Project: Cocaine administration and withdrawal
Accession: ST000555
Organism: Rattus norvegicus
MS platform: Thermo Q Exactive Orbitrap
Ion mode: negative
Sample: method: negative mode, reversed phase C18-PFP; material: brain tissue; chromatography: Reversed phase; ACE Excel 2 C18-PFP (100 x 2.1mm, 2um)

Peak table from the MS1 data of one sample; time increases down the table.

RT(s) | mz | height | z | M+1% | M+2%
36 | 147.0 | 2.0e6 | 1 | 6 | 2
36 | 133.0 | 3.9e5 | 1 | 6 | -
36 | 129.0 | 2.5e5 | 1 | 10 | 21
36 | 356.9 | 1.8e5 | - | - | -
36 | 259.0 | 1.6e5 | 1 | 11 | -
36 | 245.0 | 1.2e5 | - | - | -
36 | 115.0 | 1.1e5 | 1 | 9 | -
36 | 440.7 | 6.5e4 | - | - | -
36 | 96.9 | 1.2e6 | - | - | -
36 | 292.9 | 9.3e5 | - | - | -
36 | 269.0 | 6.4e5 | 1 | 3 | -
36 | 171.0 | 6.3e5 | 1 | 3 | -
36 | 366.7 | 5.3e5 | - | - | -
36 | 390.7 | 3.0e5 | - | - | -
36 | 343.0 | 1.3e5 | - | - | -
36 | 117.0 | 1.2e5 | 1 | 7 | -
36 | 454.7 | 1.0e5 | - | - | -
36 | 103.0 | 7.9e4 | 1 | 9 | -
36 | 495.7 | 7.7e4 | 1 | 24 | 7
36 | 488.7 | 7.2e4 | - | - | -
36 | 397.9 | 1.6e5 | - | - | -
36 | 300.0 | 1.5e5 | 1 | 15 | -
36 | 464.7 | 1.1e5 | - | - | -
36 | 174.1 | 9.6e4 | 1 | 16 | -
36 | 144.9 | 6.7e4 | - | - | -
36 | 188.1 | 6.4e4 | - | - | -
37 | 430.9 | 1.4e5 | - | - | -
37 | 146.0 | 2.1e6 | - | - | -
37 | 243.9 | 3.2e5 | - | - | -
37 | 258.1 | 2.5e5 | - | - | -
37 | 132.0 | 1.7e5 | - | - | -
37 | 289.1 | 1.2e5 | 1 | 19 | -
37 | 102.0 | 9.3e4 | - | - | -
37 | 140.0 | 8.8e4 | - | - | -
37 | 666.9 | 7.4e4 | - | - | -
37 | 238.0 | 6.7e4 | - | - | -
37 | 333.1 | 2.4e6 | 1 | 9 | 3
37 | 399.1 | 8.9e4 | - | - | -
38 | 195.0 | 2.1e6 | 1 | 7 | 2
38 | 390.9 | 2.9e5 | 1 | 9 | -
